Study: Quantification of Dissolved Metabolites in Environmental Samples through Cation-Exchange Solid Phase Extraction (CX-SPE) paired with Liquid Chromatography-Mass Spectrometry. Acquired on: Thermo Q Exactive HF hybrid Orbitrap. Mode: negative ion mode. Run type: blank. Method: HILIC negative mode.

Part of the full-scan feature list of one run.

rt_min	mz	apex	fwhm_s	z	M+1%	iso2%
8.43	178.815	4.8e4	14	-	-	-
8.44	156.996	3.5e5	3	-	-	-
8.44	119.024	3.4e5	4	-	-	-
8.44	124.051	3.4e5	6	-	-	-
8.44	108.056	3.3e5	5	-	-	-
8.44	216.089	3.3e5	3	-	-	-
8.44	134.072	3.3e5	6	-	-	-
8.44	187.062	3.3e5	5	-	-	-
8.44	138.067	3.2e5	5	-	-	-
8.44	185.083	3.2e5	4	-	-	-
8.44	184.062	3.0e5	5	-	-	-
8.44	149.046	3.0e5	4	-	-	-
8.44	201.078	3.0e5	5	-	-	-
8.44	133.040	2.8e5	3	-	-	-
8.44	79.956	2.8e5	47	-	-	-
8.44	97.040	2.6e5	5	-	-	-
8.44	161.046	2.5e5	4	-	-	-
8.44	93.008	2.5e5	4	-	-	-
8.44	250.037	2.4e5	258	-	-	-
8.44	174.078	2.4e5	4	-	-	-
8.44	148.952	2.4e5	9	-	-	-
8.44	228.089	2.3e5	4	-	-	-
8.44	135.056	2.2e5	4	-	-	-
8.44	190.073	2.2e5	4	-	-	-
8.44	158.047	2.2e5	4	-	-	-
8.44	116.024	2.2e5	5	-	-	-
8.44	210.079	2.1e5	4	-	-	-
8.44	174.067	2.0e5	3	-	-	-
8.44	183.067	2.0e5	4	-	-	-
8.44	96.056	2.0e5	5	-	-	-
8.44	84.019	1.9e5	3	-	-	-
8.44	199.074	1.9e5	5	-	-	-
8.44	162.078	1.9e5	6	-	-	-
8.44	161.083	1.8e5	6	-	-	-
8.44	164.046	1.8e5	5	-	-	-
8.44	173.046	1.7e5	5	-	-	-
8.44	249.971	1.7e5	5	-	-	-
8.44	146.035	1.6e5	4	-	-	-
8.44	111.019	1.6e5	5	-	-	-
8.44	110.071	1.6e5	5	-	-	-
8.44	164.082	1.6e5	6	-	-	-
8.44	152.046	1.5e5	6	-	-	-
8.44	239.106	1.5e5	5	-	-	-
8.44	154.062	1.5e5	5	-	-	-
8.44	67.029	1.5e5	7	-	-	-
8.44	172.991	1.5e5	6	-	-	-
8.44	167.053	1.5e5	8	-	-	-
8.44	117.019	1.5e5	4	-	-	-
8.44	203.094	1.4e5	6	-	-	-
8.44	165.078	1.4e5	6	-	-	-
8.44	94.029	1.4e5	5	-	-	-
8.44	243.100	1.4e5	5	-	-	-
8.44	137.046	1.3e5	6	-	-	-
8.44	228.070	1.3e5	5	-	-	-
8.44	191.057	1.3e5	6	-	-	-
8.44	146.046	1.3e5	4	-	-	-
8.44	168.030	1.3e5	5	-	-	-
8.44	95.060	1.3e5	5	-	-	-
8.44	184.007	1.2e5	5	-	-	-
8.44	182.047	1.2e5	4	-	-	-
8.44	200.058	1.2e5	6	-	-	-
8.44	224.094	1.2e5	4	-	-	-
8.44	139.051	1.2e5	6	-	-	-
8.44	94.004	1.1e5	4	-	-	-
8.44	215.094	1.1e5	5	-	-	-
8.44	112.051	1.0e5	10	-	-	-
8.44	188.057	1.0e5	5	-	-	-
8.44	151.051	1.0e5	6	-	-	-
8.44	188.094	9.9e4	6	-	-	-
8.44	88.003	9.9e4	5	-	-	-
8.44	129.060	9.7e4	5	-	-	-
8.44	138.030	9.2e4	5	-	-	-
8.44	199.062	8.9e4	5	-	-	-
8.44	93.018	8.8e4	5	-	-	-
8.44	110.024	8.5e4	19	-	-	-
8.44	98.035	8.4e4	8	-	-	-
8.44	141.066	8.1e4	5	-	-	-
8.44	61.036	8.0e4	10	-	-	-
8.44	226.073	7.5e4	6	-	-	-
8.44	203.057	7.4e4	4	-	-	-
8.44	197.083	7.4e4	4	-	-	-
8.44	177.042	7.4e4	7	-	-	-
8.44	112.040	7.2e4	6	-	-	-
8.44	115.050	6.8e4	11	-	-	-
8.44	178.054	6.7e4	6	-	-	-
8.44	123.019	6.1e4	10	-	-	-
8.44	275.092	5.9e4	5	-	-	-
8.44	227.125	5.3e4	27	-	-	-
8.44	215.068	5.2e4	10	-	-	-
8.44	227.058	5.2e4	34	-	-	-
8.46	95.024	3.0e5	5	-	-	-
8.46	104.024	1.5e5	6	-	-	-
8.46	146.965	1.3e5	33	-	-	-
8.46	113.035	1.3e5	9	-	-	-
8.46	99.055	9.9e4	4	-	-	-
8.46	87.019	7.0e4	5	-	-	-
8.47	61.017	8.9e4	15	-	-	-
8.47	152.035	5.0e4	128	-	-	-
8.49	61.116	1.6e5	28	-	-	-
8.50	114.935	2.5e5	17	-	-	-
